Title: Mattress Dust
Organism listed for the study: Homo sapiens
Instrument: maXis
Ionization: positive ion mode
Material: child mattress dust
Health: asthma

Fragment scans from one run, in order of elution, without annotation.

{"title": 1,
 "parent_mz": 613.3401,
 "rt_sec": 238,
 "ms2": [[303.053, 4], [613.341, 100]]}

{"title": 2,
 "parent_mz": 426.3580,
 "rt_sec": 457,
 "ms2": [[95.084, 6], [109.099, 4], [123.114, 5], [137.130, 4], [307.264, 100], [308.267, 18], [309.267, 4], [426.358, 20]]}

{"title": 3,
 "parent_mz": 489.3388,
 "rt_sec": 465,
 "ms2": [[428.139, 4], [446.149, 4], [489.340, 100]]}

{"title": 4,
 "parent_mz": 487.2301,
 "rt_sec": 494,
 "ms2": [[142.938, 10], [365.143, 15], [367.281, 7], [383.154, 20], [401.163, 24], [402.168, 8], [419.175, 43], [420.181, 12], [421.178, 5], [437.187, 22], [438.187, 9], [442.190, 5], [485.289, 9], [487.231, 100]]}

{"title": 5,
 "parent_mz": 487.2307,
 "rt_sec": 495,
 "ms2": [[142.939, 14], [365.147, 19], [367.279, 7], [383.156, 21], [384.161, 7], [401.166, 26], [419.177, 55], [420.182, 11], [437.187, 26], [438.188, 7], [485.289, 7], [487.231, 100]]}

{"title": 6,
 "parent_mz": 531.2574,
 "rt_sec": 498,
 "ms2": [[411.308, 12], [451.297, 6], [531.258, 100]]}

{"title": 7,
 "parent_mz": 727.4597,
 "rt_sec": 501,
 "ms2": [[727.459, 100]]}

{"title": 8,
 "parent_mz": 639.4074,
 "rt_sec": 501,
 "ms2": [[553.302, 4], [639.408, 100]]}

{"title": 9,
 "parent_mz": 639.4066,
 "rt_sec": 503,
 "ms2": [[553.294, 2], [639.406, 100]]}

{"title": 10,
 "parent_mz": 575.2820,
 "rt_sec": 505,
 "ms2": [[215.130, 9], [216.129, 6], [283.262, 14], [284.267, 7], [455.333, 9], [572.452, 5], [573.449, 5], [575.283, 100]]}

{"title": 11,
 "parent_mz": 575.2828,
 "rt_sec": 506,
 "ms2": [[215.127, 9], [216.132, 5], [283.263, 12], [284.263, 5], [455.336, 6], [456.342, 5], [573.398, 6], [575.283, 100]]}

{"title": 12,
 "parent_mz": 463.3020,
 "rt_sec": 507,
 "ms2": [[133.087, 5], [337.161, 5], [365.144, 5], [377.198, 10], [463.302, 100]]}

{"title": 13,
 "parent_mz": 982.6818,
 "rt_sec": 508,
 "ms2": [[311.293, 39], [312.299, 8], [430.388, 100], [431.390, 23], [432.391, 5]]}

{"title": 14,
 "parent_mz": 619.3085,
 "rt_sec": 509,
 "ms2": [[499.362, 9], [500.363, 4], [539.354, 3], [617.419, 3], [619.307, 100]]}

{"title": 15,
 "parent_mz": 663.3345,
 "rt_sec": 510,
 "ms2": [[371.161, 2], [543.384, 4], [562.412, 2], [663.335, 100]]}

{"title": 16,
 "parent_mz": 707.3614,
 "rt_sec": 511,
 "ms2": [[184.073, 3], [587.413, 4], [607.427, 2], [707.360, 100]]}

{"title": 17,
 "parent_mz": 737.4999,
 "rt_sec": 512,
 "ms2": [[737.502, 100]]}

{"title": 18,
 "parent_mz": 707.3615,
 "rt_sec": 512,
 "ms2": [[380.352, 2], [587.413, 3], [588.413, 2], [607.434, 3], [707.361, 100]]}

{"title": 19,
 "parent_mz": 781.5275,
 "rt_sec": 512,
 "ms2": [[311.296, 5], [781.527, 100]]}

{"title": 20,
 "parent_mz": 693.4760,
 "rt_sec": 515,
 "ms2": [[693.476, 100]]}

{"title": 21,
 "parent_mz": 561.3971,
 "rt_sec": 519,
 "ms2": [[561.396, 100]]}

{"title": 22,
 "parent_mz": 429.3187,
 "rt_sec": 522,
 "ms2": [[311.294, 11], [312.299, 2], [324.326, 3], [325.327, 1], [429.320, 100]]}

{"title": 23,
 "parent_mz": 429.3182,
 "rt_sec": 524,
 "ms2": [[311.293, 19], [312.298, 6], [324.324, 6], [337.307, 3], [339.312, 3], [429.318, 100]]}

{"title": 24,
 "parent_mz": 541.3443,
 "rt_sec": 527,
 "ms2": [[102.069, 5], [133.084, 5], [177.112, 6], [215.169, 8], [433.186, 6], [541.346, 100]]}

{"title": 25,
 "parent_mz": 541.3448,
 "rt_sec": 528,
 "ms2": [[133.084, 6], [215.165, 6], [283.263, 9], [311.295, 7], [333.190, 5], [538.830, 6], [541.346, 100]]}

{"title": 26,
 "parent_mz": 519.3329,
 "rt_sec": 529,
 "ms2": [[177.112, 6], [246.087, 6], [438.166, 5], [456.174, 7], [474.177, 8], [517.372, 12], [519.332, 100]]}

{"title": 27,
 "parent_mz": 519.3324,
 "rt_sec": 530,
 "ms2": [[221.141, 4], [438.162, 5], [474.180, 6], [476.173, 6], [517.366, 9], [519.332, 100]]}

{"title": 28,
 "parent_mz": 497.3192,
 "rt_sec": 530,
 "ms2": [[133.085, 5], [177.112, 8], [333.187, 4], [377.213, 5], [494.810, 5], [497.319, 100]]}

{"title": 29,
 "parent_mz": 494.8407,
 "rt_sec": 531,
 "ms2": [[133.085, 100], [144.078, 85], [177.111, 91], [333.192, 54], [481.264, 57]]}

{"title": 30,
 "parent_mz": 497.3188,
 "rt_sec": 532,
 "ms2": [[133.087, 4], [333.183, 5], [497.320, 100]]}

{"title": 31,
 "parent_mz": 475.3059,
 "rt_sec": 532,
 "ms2": [[133.087, 6], [433.193, 5], [472.294, 5], [472.808, 5], [473.346, 11], [475.306, 100]]}

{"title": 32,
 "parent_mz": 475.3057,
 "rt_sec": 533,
 "ms2": [[133.084, 10], [144.074, 6], [377.209, 7], [472.802, 7], [473.344, 7], [475.306, 100]]}

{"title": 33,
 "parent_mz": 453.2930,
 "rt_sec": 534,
 "ms2": [[333.185, 7], [377.213, 8], [450.780, 7], [453.292, 100]]}

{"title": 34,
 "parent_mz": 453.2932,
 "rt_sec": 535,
 "ms2": [[177.116, 8], [453.291, 100]]}

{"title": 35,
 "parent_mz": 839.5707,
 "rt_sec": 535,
 "ms2": [[836.631, 2], [839.571, 100]]}

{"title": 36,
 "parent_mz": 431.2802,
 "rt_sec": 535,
 "ms2": [[311.293, 26], [339.322, 32], [340.330, 18], [428.771, 12], [431.279, 100]]}

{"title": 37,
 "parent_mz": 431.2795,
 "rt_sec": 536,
 "ms2": [[133.087, 15], [311.292, 26], [339.322, 23], [340.331, 11], [431.279, 100]]}

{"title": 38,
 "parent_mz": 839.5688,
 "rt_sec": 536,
 "ms2": [[839.571, 100]]}

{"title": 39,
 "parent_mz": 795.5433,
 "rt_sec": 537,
 "ms2": [[795.544, 100]]}

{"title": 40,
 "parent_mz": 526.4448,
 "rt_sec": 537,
 "ms2": [[109.101, 4], [199.133, 80], [200.137, 11], [283.263, 100], [284.266, 18], [526.447, 27]]}

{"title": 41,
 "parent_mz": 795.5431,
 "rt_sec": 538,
 "ms2": [[795.280, 1], [795.417, 1], [795.544, 100], [795.701, 1]]}

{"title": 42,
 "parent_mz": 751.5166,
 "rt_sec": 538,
 "ms2": [[751.517, 100]]}

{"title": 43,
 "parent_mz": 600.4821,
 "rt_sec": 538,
 "ms2": [[215.127, 70], [216.131, 10], [311.294, 100], [312.297, 26], [600.484, 39]]}

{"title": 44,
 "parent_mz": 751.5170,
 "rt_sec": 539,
 "ms2": [[385.177, 1], [751.516, 100]]}

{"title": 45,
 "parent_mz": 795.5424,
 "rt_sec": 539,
 "ms2": [[795.358, 4], [795.542, 100]]}

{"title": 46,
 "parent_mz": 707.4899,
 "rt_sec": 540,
 "ms2": [[184.074, 1], [707.491, 100]]}

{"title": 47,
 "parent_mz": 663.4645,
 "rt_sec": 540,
 "ms2": [[663.465, 100]]}

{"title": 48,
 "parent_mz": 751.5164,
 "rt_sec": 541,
 "ms2": [[751.518, 100]]}

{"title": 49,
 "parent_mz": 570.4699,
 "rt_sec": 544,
 "ms2": [[215.128, 81], [216.131, 9], [311.294, 100], [312.297, 20], [368.351, 6], [570.471, 34]]}

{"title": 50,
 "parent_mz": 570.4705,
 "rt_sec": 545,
 "ms2": [[215.128, 87], [216.131, 10], [311.295, 100], [312.297, 19], [570.473, 33]]}

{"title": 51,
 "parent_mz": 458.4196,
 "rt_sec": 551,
 "ms2": [[339.325, 100], [340.329, 22], [341.332, 4], [415.181, 5], [458.421, 13]]}

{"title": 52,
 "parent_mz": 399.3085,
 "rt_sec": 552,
 "ms2": [[310.282, 4], [311.294, 43], [312.297, 10], [399.308, 100]]}

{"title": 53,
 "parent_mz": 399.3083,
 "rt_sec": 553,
 "ms2": [[309.279, 2], [311.294, 15], [312.298, 4], [399.308, 100]]}

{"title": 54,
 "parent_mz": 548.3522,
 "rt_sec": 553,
 "ms2": [[133.082, 7], [548.352, 100]]}

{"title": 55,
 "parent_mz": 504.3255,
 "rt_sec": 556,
 "ms2": [[133.085, 7], [144.076, 5], [311.291, 12], [333.186, 5], [397.175, 7], [433.195, 6], [504.326, 100]]}

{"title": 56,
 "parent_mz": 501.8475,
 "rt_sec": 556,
 "ms2": [[133.086, 100], [144.074, 39], [177.111, 39], [311.292, 39], [312.296, 33]]}

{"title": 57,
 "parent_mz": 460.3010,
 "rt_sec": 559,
 "ms2": [[177.115, 11], [339.322, 21], [359.250, 10], [460.299, 100]]}

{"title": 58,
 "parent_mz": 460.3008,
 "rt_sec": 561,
 "ms2": [[339.320, 16], [377.217, 8], [460.300, 100]]}

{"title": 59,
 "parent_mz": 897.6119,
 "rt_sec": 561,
 "ms2": [[427.210, 8], [897.614, 100]]}

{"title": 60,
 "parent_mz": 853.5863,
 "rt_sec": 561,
 "ms2": [[853.587, 100]]}

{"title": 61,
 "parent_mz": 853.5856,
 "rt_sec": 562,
 "ms2": [[177.114, 2], [853.585, 100]]}

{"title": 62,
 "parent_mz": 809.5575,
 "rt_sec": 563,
 "ms2": [[184.075, 2], [427.210, 3], [809.558, 100]]}

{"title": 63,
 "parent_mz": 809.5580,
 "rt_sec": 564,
 "ms2": [[184.072, 1], [427.212, 1], [809.559, 100]]}
